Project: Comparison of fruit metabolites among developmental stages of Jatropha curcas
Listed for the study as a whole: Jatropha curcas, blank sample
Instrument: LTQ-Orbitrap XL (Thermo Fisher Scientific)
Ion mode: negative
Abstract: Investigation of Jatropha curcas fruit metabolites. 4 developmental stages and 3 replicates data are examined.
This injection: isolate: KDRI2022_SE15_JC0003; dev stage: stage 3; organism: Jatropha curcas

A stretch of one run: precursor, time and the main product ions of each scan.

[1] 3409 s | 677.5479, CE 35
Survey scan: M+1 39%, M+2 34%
dominant at m/z 535.1320, 549.7750, 614.7415.
major at m/z 641.1853.

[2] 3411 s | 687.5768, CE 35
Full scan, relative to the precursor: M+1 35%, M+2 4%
dominant at m/z 641.5504.

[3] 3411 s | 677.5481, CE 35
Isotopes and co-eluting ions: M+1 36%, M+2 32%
dominant at m/z 455.3516, 507.7626, 633.8106.
major at m/z 605.2849, 641.1931.
minor at m/z 619.5346, 658.9725.

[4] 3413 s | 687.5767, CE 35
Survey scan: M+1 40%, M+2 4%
dominant at m/z 641.5341.

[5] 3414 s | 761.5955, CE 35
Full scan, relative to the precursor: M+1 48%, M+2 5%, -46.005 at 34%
dominant at m/z 301.2777, 624.2079, 714.7250, 745.8015.
major at m/z 221.1332, 348.9659, 415.0468, 669.1620, 692.0953, 705.7278, 715.7119, 743.4133, 745.0941, 746.4677.

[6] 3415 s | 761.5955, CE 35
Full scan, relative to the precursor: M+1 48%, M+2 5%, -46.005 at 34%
dominant at m/z 693.4195, 715.8143, 744.3708.
major at m/z 678.3006, 694.4182, 716.6947.
minor at m/z 404.1752, 609.6934, 610.7641, 631.5286, 640.0119, 678.9361, 718.5310, 738.8422.

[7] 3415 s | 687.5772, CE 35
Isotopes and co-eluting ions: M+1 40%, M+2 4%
dominant at m/z 641.4900.

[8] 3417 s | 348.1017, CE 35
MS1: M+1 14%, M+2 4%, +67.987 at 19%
dominant at m/z 207.0739, 304.0530.
trace at m/z 291.0381.

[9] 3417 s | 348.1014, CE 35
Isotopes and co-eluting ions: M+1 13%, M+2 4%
dominant at m/z 207.0396, 304.0399.

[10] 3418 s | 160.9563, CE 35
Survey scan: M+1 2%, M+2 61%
dominant at m/z 89.0018, 97.0412, 116.9885, 124.9276, 131.0718.
major at m/z 84.9715, 113.0724.
minor at m/z 59.0575, 71.0964, 86.9772, 99.0999, 132.9666, 141.1298, 143.1074.

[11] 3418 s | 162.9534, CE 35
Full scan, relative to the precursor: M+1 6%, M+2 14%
dominant at m/z 124.9931, 127.0661.
major at m/z 119.0636.
minor at m/z 145.1303.
trace at m/z 99.0771, 133.1430.

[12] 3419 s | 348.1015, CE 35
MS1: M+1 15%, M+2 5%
dominant at m/z 207.0739, 304.0577.

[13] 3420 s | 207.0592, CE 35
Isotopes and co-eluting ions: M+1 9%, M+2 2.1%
dominant at m/z 161.0701, 173.1643.
major at m/z 74.0033.
minor at m/z 162.9809, 189.0619.
